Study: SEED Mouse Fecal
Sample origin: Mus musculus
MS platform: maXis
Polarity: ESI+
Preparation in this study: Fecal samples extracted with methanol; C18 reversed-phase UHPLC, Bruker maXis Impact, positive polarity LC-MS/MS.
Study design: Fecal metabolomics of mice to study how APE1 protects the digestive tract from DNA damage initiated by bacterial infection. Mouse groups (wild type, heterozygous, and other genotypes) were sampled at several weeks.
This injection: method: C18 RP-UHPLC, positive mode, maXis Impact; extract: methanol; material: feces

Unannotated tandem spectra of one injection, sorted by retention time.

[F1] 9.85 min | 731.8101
strong (>30%): 731.8102
weak (<5%): 715.7018 683.1155 715.4518 716.2010 729.3823 728.4601 226.9477 683.4388 729.5846

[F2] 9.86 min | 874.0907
strong (>30%): 874.0900
weak (<5%): 872.5808 853.8812 854.2155 853.5526 854.5453

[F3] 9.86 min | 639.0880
strong (>30%): 639.0859
weak (<5%): 635.6530 624.1443 624.3981 635.9059 623.8934 635.4032 200.9492 624.6433 636.1550

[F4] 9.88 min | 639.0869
strong (>30%): 639.0856
weak (<5%): 635.6518 624.1463 624.3986 623.8970 635.9038 624.6462 123.0387 635.4048 636.1530

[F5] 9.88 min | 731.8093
strong (>30%): 731.8096
weak (<5%): 715.7064 715.9510 716.2059 123.0399 728.4846 715.4563 197.0735 654.0948 181.0794

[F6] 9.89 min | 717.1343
strong (>30%): 717.1334
weak (<5%): 715.4529 704.6949 704.4427 668.0992 715.5663 668.4404 704.9446

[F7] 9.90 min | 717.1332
strong (>30%): 717.1329
weak (<5%): 715.4453 123.0380 715.5676 704.9477 137.0544

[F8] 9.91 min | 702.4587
strong (>30%): 702.4584
weak (<5%): 698.9756 699.4747 682.6765 682.9335 226.9462 123.0381 682.4336 683.1838 700.4774

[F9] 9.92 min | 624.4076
strong (>30%): 624.4089 622.0178
medium (5-30%): 539.9962
weak (<5%): 558.0063 477.9811 455.9765 393.9654 475.9877 415.9707

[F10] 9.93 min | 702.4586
strong (>30%): 702.4590
weak (<5%): 698.9732 699.4771 682.6809 682.9323 226.9467 682.4341 683.1820 699.9756 181.0784

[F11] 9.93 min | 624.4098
strong (>30%): 624.4100 622.0181
medium (5-30%): 539.9967
weak (<5%): 477.9807 558.0093 393.9615 455.9786 123.0392 475.9841 415.9657

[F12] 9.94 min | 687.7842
strong (>30%): 687.7836
weak (<5%): 671.6745 671.9254 671.4247 123.0401 197.0736 639.0869 685.4191 685.5607 639.4189

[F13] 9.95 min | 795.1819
strong (>30%): 795.1811
weak (<5%): 792.5019 791.8204 747.1561 793.5160 791.4911 746.8160 716.7969 746.4818 717.1282

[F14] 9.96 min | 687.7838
strong (>30%): 687.7832
weak (<5%): 671.6748 671.9244 671.4274 672.1772 685.5616 685.4261 253.1005 123.0393 137.0537

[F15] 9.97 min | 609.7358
strong (>30%): 609.7353
medium (5-30%): 200.9482
weak (<5%): 123.0389 591.1273 237.1048 181.0789 336.9202 209.0747 295.1500 590.8799

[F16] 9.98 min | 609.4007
strong (>30%): 609.4003
weak (<5%): 200.9477 123.0393 137.0537 237.1063 591.1229

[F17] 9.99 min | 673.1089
strong (>30%): 673.1077
medium (5-30%): 671.4229
weak (<5%): 660.6655 200.9482 660.4193 671.5412 670.4543 660.9117 123.0386 624.7462

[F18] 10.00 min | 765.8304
strong (>30%): 765.8311
weak (<5%): 763.2240 763.4817 226.9468 717.1318 687.7894 763.7301 762.9766 123.0406 763.3502

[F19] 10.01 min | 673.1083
strong (>30%): 673.1073
weak (<5%): 671.4240 660.6674 671.5438 200.9468 660.4134 660.9218 123.0389

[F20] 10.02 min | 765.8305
strong (>30%): 765.8307
weak (<5%): 763.4807 763.2286 226.9465 717.1309 717.4669 688.1183 687.7719 762.8110

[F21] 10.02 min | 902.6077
strong (>30%): 902.6068
weak (<5%): 843.8788 858.5535 844.2117 226.9464 858.2179 858.8898

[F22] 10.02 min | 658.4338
strong (>30%): 658.4306
weak (<5%): 638.6596 638.4045 639.1574 123.0386 638.9022 656.4117 609.7335 181.0788 639.4106

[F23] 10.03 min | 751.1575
strong (>30%): 751.1548
weak (<5%): 702.7920 702.4555 673.1071 702.1224 731.4651 730.4579 748.1420 703.1252 749.4974

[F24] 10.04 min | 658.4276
strong (>30%): 658.4271
weak (<5%): 638.6491 638.9014 638.3985 639.1526 123.0378 609.7275 656.4045 656.6548 610.0628

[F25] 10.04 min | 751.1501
strong (>30%): 751.1483
weak (<5%): 749.5004 702.4506 672.7737

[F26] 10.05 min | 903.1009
strong (>30%): 903.1006
weak (<5%): 901.5901 843.8715 844.2048 858.5475 858.8832 858.2133 843.5437 859.2130

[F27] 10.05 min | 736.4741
strong (>30%): 736.4734
weak (<5%): 687.4442 687.7788 688.1132 719.4508 718.9524 719.1983 226.9444 123.0381 716.7961

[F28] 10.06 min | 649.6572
strong (>30%): 649.6565
medium (5-30%): 624.0703 624.4018 624.7347 329.1487 395.2415 123.0375 453.2815 197.0725 424.2574

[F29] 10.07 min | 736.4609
strong (>30%): 736.4615
weak (<5%): 719.1860 687.7659 719.4372 688.0966 718.9381 226.9403 123.0372 688.4302 687.4271

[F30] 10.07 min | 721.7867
strong (>30%): 721.7866
medium (5-30%): 719.4378 719.1853
weak (<5%): 718.9370 673.0892 719.6867 673.4225 719.9403 702.4376 708.1787

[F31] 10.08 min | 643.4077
strong (>30%): 643.4062
medium (5-30%): 627.6349
weak (<5%): 627.3788 627.8835 123.0352 181.0748 200.9420 209.0690 137.0507 641.4821

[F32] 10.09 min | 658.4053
strong (>30%): 658.4045
weak (<5%): 638.8770 638.3772 638.6281 123.0328 655.5251 627.6248

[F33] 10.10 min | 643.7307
strong (>30%): 643.7300
weak (<5%): 627.8748 627.6248 627.3713 641.3987 123.0336 200.9400 628.1234 137.0474 641.3018

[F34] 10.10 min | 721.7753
strong (>30%): 721.7748
weak (<5%): 719.1754 719.4223 718.9212 719.6768 708.1705 707.9177 719.9286 708.4197 673.0838

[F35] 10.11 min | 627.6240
strong (>30%): 627.6226
medium (5-30%): 624.7201 123.0342 624.3863 609.3779 237.0936 329.1380
weak (<5%): 625.3740 197.0671 226.9377

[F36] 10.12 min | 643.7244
strong (>30%): 643.7241
weak (<5%): 627.8689 627.3657 627.6138 123.0331 641.3941 200.9380 329.1339 628.1185 197.0630

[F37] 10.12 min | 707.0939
strong (>30%): 707.0932
weak (<5%): 658.3955 658.0662 200.9364 687.4091 658.7313 686.3997 123.0332 705.4103 705.3239

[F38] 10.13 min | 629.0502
strong (>30%): 629.0496
medium (5-30%): 627.3658
weak (<5%): 616.6101 609.3701 181.0704 627.4451 627.4795 123.0331 197.0631 209.0643

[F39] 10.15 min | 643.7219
strong (>30%): 643.7214
weak (<5%): 123.0328 641.3873 627.6144 627.3688 641.8823 627.8604

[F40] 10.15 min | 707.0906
strong (>30%): 707.0908
weak (<5%): 686.6485 200.9370 686.3992 675.1400

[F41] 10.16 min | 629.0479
strong (>30%): 629.0469
medium (5-30%): 627.3652
weak (<5%): 627.4852 123.0320 329.1332 181.0697 255.1007 237.0930 158.9515 195.0842

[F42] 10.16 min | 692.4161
strong (>30%): 692.4166
weak (<5%): 675.1420 643.7249 675.3914 674.8867 644.0594 675.6412 643.3856 123.0322 226.9331

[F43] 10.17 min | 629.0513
strong (>30%): 629.0506
weak (<5%): 627.3676 627.4913 123.0330

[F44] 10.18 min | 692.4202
strong (>30%): 692.4205
weak (<5%): 675.1466 675.3950 674.8948 643.7269 675.6458 644.0540 675.8982 226.9355

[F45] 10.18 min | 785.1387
strong (>30%): 785.1387
weak (<5%): 736.7780 736.1094 736.4446 781.5659 781.9500 782.4637 707.0963 766.6983 721.7642

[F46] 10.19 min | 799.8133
strong (>30%): 799.8133
weak (<5%): 755.7909 755.4507 226.9344 123.0325 137.0484 237.0963 796.7913 756.1228 797.4614

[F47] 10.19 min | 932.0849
strong (>30%): 932.0835
weak (<5%): 930.5801 877.8546 906.8685 907.2046 226.9335

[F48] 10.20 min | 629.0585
strong (>30%): 629.0583
weak (<5%): 627.3742 627.4966

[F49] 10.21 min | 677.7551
strong (>30%): 677.7545
medium (5-30%): 675.1545 675.4056 674.9040 675.6533
weak (<5%): 675.9061 663.8953 200.9406 664.1496 629.0583

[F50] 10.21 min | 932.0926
strong (>30%): 932.0948
weak (<5%): 930.5834 877.8619 877.5336 878.2032

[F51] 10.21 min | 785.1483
strong (>30%): 785.1481
weak (<5%): 783.3369 783.4651 783.5935 781.5773 741.1295 781.4645 770.4756 736.4555 782.0179

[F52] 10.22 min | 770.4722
strong (>30%): 770.4734
weak (<5%): 721.7750 721.4437 226.9381 767.2111 722.1115 123.0325 692.4280 755.4536 197.0674

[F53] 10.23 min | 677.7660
strong (>30%): 677.7657
medium (5-30%): 675.1658 675.4171 674.9148
weak (<5%): 675.6671 664.1583 200.9441 663.9104 675.9184 629.4073

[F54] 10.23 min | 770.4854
strong (>30%): 770.4863
weak (<5%): 226.9419 767.4695 123.0361 692.1070 766.9708 755.4622 755.9608 722.1254

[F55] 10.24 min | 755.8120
strong (>30%): 755.8115
weak (<5%): 707.1177 706.7789 707.4508 707.7819 736.4626 692.4451 752.5865 237.1007 753.4777

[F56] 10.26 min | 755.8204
strong (>30%): 755.8201
weak (<5%): 707.1196 707.4578

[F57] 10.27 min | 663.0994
strong (>30%): 663.0972
weak (<5%): 642.6533 643.4238 123.0375 642.4029 329.1494 642.9044 197.0721 659.5302 211.0862

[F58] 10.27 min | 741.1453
strong (>30%): 741.1451
weak (<5%): 692.4472 692.7808 722.7042 722.9501 692.1118 693.1132 722.4573 723.2029 738.4738

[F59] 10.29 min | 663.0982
strong (>30%): 663.0982
weak (<5%): 123.0384 642.4022 642.6529 197.0742 193.0785 211.0866 630.8948

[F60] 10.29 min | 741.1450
strong (>30%): 741.1455
weak (<5%): 722.9503 722.7028 722.4500 723.2045 692.7797 739.4648 723.4503 200.9458 692.1167

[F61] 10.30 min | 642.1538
strong (>30%): 642.1545
medium (5-30%): 123.0380 181.0782 255.1133 137.0541 197.0721
weak (<5%): 329.1448 409.2573 640.4241 211.0884

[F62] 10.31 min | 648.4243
strong (>30%): 648.4232
weak (<5%): 630.8978 631.1472 631.3958 123.0378 628.7435 181.0779 629.0803 341.1478 329.1483

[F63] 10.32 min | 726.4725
strong (>30%): 726.4707
weak (<5%): 723.2028 711.9457 677.7755 711.6945 722.9485 723.4520 678.1059 722.7020 711.4429

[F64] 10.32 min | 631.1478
strong (>30%): 629.0764 628.7427 631.1476 629.4094
medium (5-30%): 629.5310 629.4808 628.5200 571.4905
weak (<5%): 123.0375 226.9439

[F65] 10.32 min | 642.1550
strong (>30%): 642.1546
medium (5-30%): 409.2523 123.0378 209.0718 447.2829 467.2933 438.2742 200.9463 496.3138 389.2418

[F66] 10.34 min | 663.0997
strong (>30%): 663.0992
weak (<5%): 123.0370

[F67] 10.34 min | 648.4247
strong (>30%): 648.4243
weak (<5%): 631.1464 631.3983 630.8979 631.6501 137.0531 197.0699

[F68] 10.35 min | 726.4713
strong (>30%): 726.4717
weak (<5%): 722.9496 723.2063 711.4492 711.9485 711.7025 123.0394 689.6833 723.4526 712.1975

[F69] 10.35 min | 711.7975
strong (>30%): 711.7963
weak (<5%): 663.1003 663.4343 662.7667 123.0367 181.0774 663.7686 200.9484 692.4520 700.4370

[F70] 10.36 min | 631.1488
strong (>30%): 631.1478 628.7429 629.0782 629.4106
medium (5-30%): 629.5308 123.0387 329.1489 226.9454 197.0724 137.0525

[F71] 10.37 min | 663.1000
strong (>30%): 663.0996
weak (<5%): 123.0377

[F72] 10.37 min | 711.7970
strong (>30%): 711.7969
weak (<5%): 663.0981 663.4332 678.6761 662.7643 123.0360

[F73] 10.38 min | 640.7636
strong (>30%): 467.2964 409.2577 438.2760 447.2781 389.2401 467.7976 496.3165 409.7596 620.3881 638.0742

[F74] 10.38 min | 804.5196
strong (>30%): 804.5182
weak (<5%): 726.4733 755.8197 755.4870 226.9455 756.1546 756.4838 123.0376 801.6121 726.1343

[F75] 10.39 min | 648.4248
strong (>30%): 648.4246 648.0899 648.7586
weak (<5%): 647.7518 647.4180

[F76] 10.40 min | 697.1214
strong (>30%): 697.1213
medium (5-30%): 678.6774
weak (<5%): 678.9269 648.4251 678.4267 648.7576 648.0906 679.1759 649.0933 679.4341

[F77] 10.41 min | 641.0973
strong (>30%): 438.2768 467.2962 409.2579 447.2816 389.2433 467.7981 638.0759 380.2351 496.3170 438.7779

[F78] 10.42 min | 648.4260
strong (>30%): 648.4254
weak (<5%): 645.9127 645.6572 645.4071 646.1600

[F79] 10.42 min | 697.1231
strong (>30%): 697.1222
weak (<5%): 678.6784 678.4269 678.9291 648.4233 648.7615 679.1823 648.0912 649.0932 667.6685

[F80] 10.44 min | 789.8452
strong (>30%): 789.8448
weak (<5%): 786.5269 786.0343 787.0307 787.6226 787.3685 788.1975 226.9451 741.4873 787.4908

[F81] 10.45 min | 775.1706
strong (>30%): 775.1706
weak (<5%): 726.4704 123.0382 726.8075 200.9473 759.4763 226.9458 759.2329 726.1340 711.4628

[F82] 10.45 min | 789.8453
strong (>30%): 789.8458
weak (<5%): 786.5337 786.0371 787.0315 787.3776 711.8014 123.0381 226.9466 711.4641 712.1304

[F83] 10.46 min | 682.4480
strong (>30%): 682.4480
medium (5-30%): 678.9314 679.1831 667.6714 667.9221 679.4327
weak (<5%): 667.4209 678.6791 668.1753 123.0383

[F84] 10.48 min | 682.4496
strong (>30%): 682.4488
weak (<5%): 678.9327 667.6741 679.1853 667.9245 667.4230 679.4342 645.6580 678.6811 668.1718

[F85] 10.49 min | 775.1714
strong (>30%): 775.1719
weak (<5%): 773.3910 697.1232 123.0397

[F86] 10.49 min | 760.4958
strong (>30%): 760.4962
weak (<5%): 712.1313 758.9835 711.7972 226.9468 757.5024 757.3675 711.4654

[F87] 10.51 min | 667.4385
strong (>30%): 667.4385
weak (<5%): 648.4257 648.0923 123.0389 648.7597 665.4103 649.0925 195.0958 181.0770 253.0969

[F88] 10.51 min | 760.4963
strong (>30%): 760.4966
weak (<5%): 123.0387 226.9471

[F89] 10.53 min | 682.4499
strong (>30%): 682.4494
weak (<5%): 678.9310 679.4409 679.1818 667.6751 667.4239 667.9240

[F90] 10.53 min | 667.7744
strong (>30%): 667.7741
weak (<5%): 237.1025

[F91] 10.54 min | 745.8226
strong (>30%): 745.8225
weak (<5%): 726.4597 726.2081 697.1250 726.7062 725.9567 200.9477 255.1139

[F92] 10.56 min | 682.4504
strong (>30%): 682.4504
weak (<5%): 678.9296 679.4407 667.4341 679.1827 667.6722 123.0387

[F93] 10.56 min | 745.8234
strong (>30%): 745.8227
weak (<5%): 726.2089 726.4670 200.9468

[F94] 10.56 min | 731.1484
strong (>30%): 731.1478
weak (<5%): 682.4490 682.7814 715.2059 715.4549 682.1156 714.9593 226.9472 715.7035 729.5936

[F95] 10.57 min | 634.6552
strong (>30%): 634.6548
medium (5-30%): 329.1501 226.9458 123.0390 158.9599 181.0791 197.0739
weak (<5%): 137.0533 631.5546 237.1031

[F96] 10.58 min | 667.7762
strong (>30%): 667.7758 667.4409 668.1103
weak (<5%): 667.1012 666.7714 667.6791 667.9243

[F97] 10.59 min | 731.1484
strong (>30%): 731.1487
weak (<5%): 682.4522 682.7817 715.2064 714.9524 715.4561 729.6177 123.0404

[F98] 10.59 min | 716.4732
strong (>30%): 716.4740
medium (5-30%): 714.9548 668.1082
weak (<5%): 667.7759 667.4387 704.1975 668.4451 704.4473 703.9504 704.6986

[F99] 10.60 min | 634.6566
strong (>30%): 634.6566
medium (5-30%): 226.9475 329.1535 197.0731 158.9608 195.0960 137.0540 123.0387
weak (<5%): 235.1242 181.0804

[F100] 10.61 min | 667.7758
strong (>30%): 667.7759 667.4415 668.1099
weak (<5%): 667.1031 667.6782 667.9252
